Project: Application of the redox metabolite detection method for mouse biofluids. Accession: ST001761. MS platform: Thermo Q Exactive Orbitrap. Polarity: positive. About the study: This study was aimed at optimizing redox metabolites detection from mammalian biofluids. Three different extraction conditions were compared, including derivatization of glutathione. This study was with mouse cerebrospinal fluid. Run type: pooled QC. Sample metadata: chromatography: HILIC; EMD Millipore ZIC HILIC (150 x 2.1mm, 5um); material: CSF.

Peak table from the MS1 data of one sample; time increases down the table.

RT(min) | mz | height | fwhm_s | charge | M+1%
1.82 | 332.005 | 2.5e4 | 14 | - | -
1.82 | 284.294 | 1.9e4 | 15 | - | -
1.85 | 391.073 | 9.7e4 | 9 | - | -
1.85 | 371.101 | 8.7e4 | 14 | - | -
1.85 | 335.010 | 6.0e4 | 6 | - | -
1.85 | 297.082 | 5.4e4 | 14 | - | -
1.85 | 776.230 | 5.2e4 | 9 | - | -
1.85 | 463.147 | 3.6e4 | 118 | - | -
1.85 | 654.565 | 3.5e4 | 118 | - | -
1.85 | 472.363 | 3.4e4 | 15 | - | -
1.85 | 540.446 | 3.2e4 | 35 | - | -
1.85 | 358.979 | 3.1e4 | 42 | - | -
1.85 | 422.337 | 2.9e4 | 83 | - | -
1.85 | 144.065 | 1.9e4 | 17 | - | -
1.88 | 223.063 | 7.4e4 | 17 | - | -
1.88 | 508.967 | 4.4e4 | 17 | - | -
1.88 | 612.181 | 3.9e4 | 29 | - | -
1.88 | 657.584 | 3.4e4 | 21 | - | -
1.88 | 389.111 | 3.4e4 | 6 | - | -
1.88 | 220.182 | 3.2e4 | 97 | - | -
1.88 | 484.948 | 3.1e4 | 6 | - | -
1.88 | 337.143 | 2.5e4 | 26 | - | -
1.88 | 172.141 | 2.4e4 | 17 | - | -
1.88 | 448.350 | 2.4e4 | 12 | - | -
1.90 | 425.010 | 6.5e4 | 8 | - | -
1.90 | 462.966 | 5.9e4 | 9 | - | -
1.90 | 479.322 | 3.8e4 | 8 | - | -
1.90 | 685.201 | 3.7e4 | 30 | - | -
1.90 | 759.220 | 3.5e4 | 18 | - | -
1.90 | 343.187 | 3.5e4 | 9 | - | -
1.90 | 275.257 | 2.8e4 | 47 | - | -
1.90 | 280.162 | 2.6e4 | 66 | - | -
1.93 | 432.976 | 9.1e4 | 8 | - | -
1.93 | 505.411 | 8.8e4 | 14 | 1 | 35
1.93 | 449.381 | 5.2e4 | 9 | - | -
1.93 | 456.052 | 4.2e4 | 9 | - | -
1.93 | 758.220 | 4.1e4 | 27 | - | -
1.93 | 686.199 | 3.3e4 | 26 | - | -
1.93 | 752.513 | 3.3e4 | 42 | - | -
1.93 | 338.341 | 2.1e4 | 8 | - | -
1.95 | 299.161 | 3.9e4 | 6 | - | -
1.95 | 355.284 | 3.1e4 | 65 | - | -
1.95 | 392.254 | 3.0e4 | 11 | - | -
1.98 | 465.343 | 8.4e4 | 11 | - | -
1.98 | 260.149 | 6.1e4 | 11 | - | -
1.98 | 549.977 | 5.1e4 | 11 | - | -
1.98 | 421.144 | 4.6e4 | 11 | - | -
1.98 | 417.040 | 4.3e4 | 98 | - | -
1.98 | 285.200 | 4.0e4 | 74 | - | -
1.98 | 356.242 | 4.0e4 | 9 | - | -
1.98 | 123.080 | 3.8e4 | 14 | - | -
1.98 | 125.096 | 3.2e4 | 103 | - | -
1.98 | 118.068 | 2.9e4 | 14 | - | -
1.98 | 153.127 | 2.9e4 | 11 | - | -
2.00 | 243.122 | 6.4e4 | 14 | - | -
2.00 | 288.180 | 5.3e4 | 9 | - | -
2.00 | 239.127 | 4.6e4 | 9 | - | -
2.00 | 365.061 | 4.5e4 | 9 | - | -
2.00 | 348.201 | 4.2e4 | 12 | - | -
2.00 | 177.055 | 4.0e4 | 33 | - | -
2.00 | 249.205 | 3.6e4 | 12 | - | -
2.00 | 306.300 | 3.2e4 | 27 | - | -
2.00 | 376.233 | 3.0e4 | 11 | - | -
2.03 | 233.174 | 3.7e4 | 122 | - | -
2.03 | 200.201 | 3.0e4 | 9 | - | -
2.03 | 189.148 | 2.8e4 | 14 | - | -
2.03 | 235.154 | 2.4e4 | 8 | - | -
2.05 | 244.932 | 4.1e4 | 6 | - | -
2.05 | 811.755 | 3.5e4 | 32 | - | -
2.05 | 333.299 | 3.3e4 | 12 | - | -
2.08 | 208.190 | 8.4e4 | 15 | - | -
2.08 | 173.153 | 6.8e4 | 15 | - | -
2.08 | 74.100 | 5.3e4 | 29 | - | -
2.08 | 400.253 | 4.6e4 | 72 | - | -
2.08 | 880.825 | 3.6e4 | 89 | - | -
2.08 | 308.206 | 3.4e4 | 6 | - | -
2.08 | 205.137 | 3.1e4 | 69 | - | -
2.08 | 320.170 | 2.9e4 | 8 | - | -
2.10 | 198.039 | 8.4e4 | 10 | - | -
2.10 | 263.148 | 5.7e4 | 6 | - | -
2.10 | 211.169 | 5.5e4 | 14 | - | -
2.10 | 221.138 | 3.8e4 | 8 | - | -
2.10 | 225.196 | 3.4e4 | 29 | - | -
2.10 | 79.021 | 2.5e4 | 21 | - | -
2.13 | 209.153 | 9.5e4 | 18 | - | -
2.13 | 309.226 | 6.7e4 | 12 | - | -
2.13 | 289.273 | 4.9e4 | 69 | - | -
2.15 | 238.056 | 9.2e4 | 9 | - | -
2.15 | 168.123 | 4.5e4 | 27 | - | -
2.18 | 191.043 | 6.4e4 | 12 | - | -
2.18 | 444.308 | 5.3e4 | 50 | - | -
2.18 | 91.054 | 4.8e4 | 15 | - | -
2.18 | 111.055 | 4.0e4 | 9 | - | -
2.18 | 99.055 | 3.4e4 | 164 | - | -
2.20 | 200.164 | 9.0e4 | 29 | - | -
2.20 | 424.363 | 8.9e4 | 83 | - | -
2.20 | 151.031 | 8.8e4 | 13 | - | -
2.20 | 173.165 | 7.2e4 | 22 | - | -
2.20 | 165.028 | 7.1e4 | 15 | - | -
2.20 | 198.185 | 6.6e4 | 7 | - | -
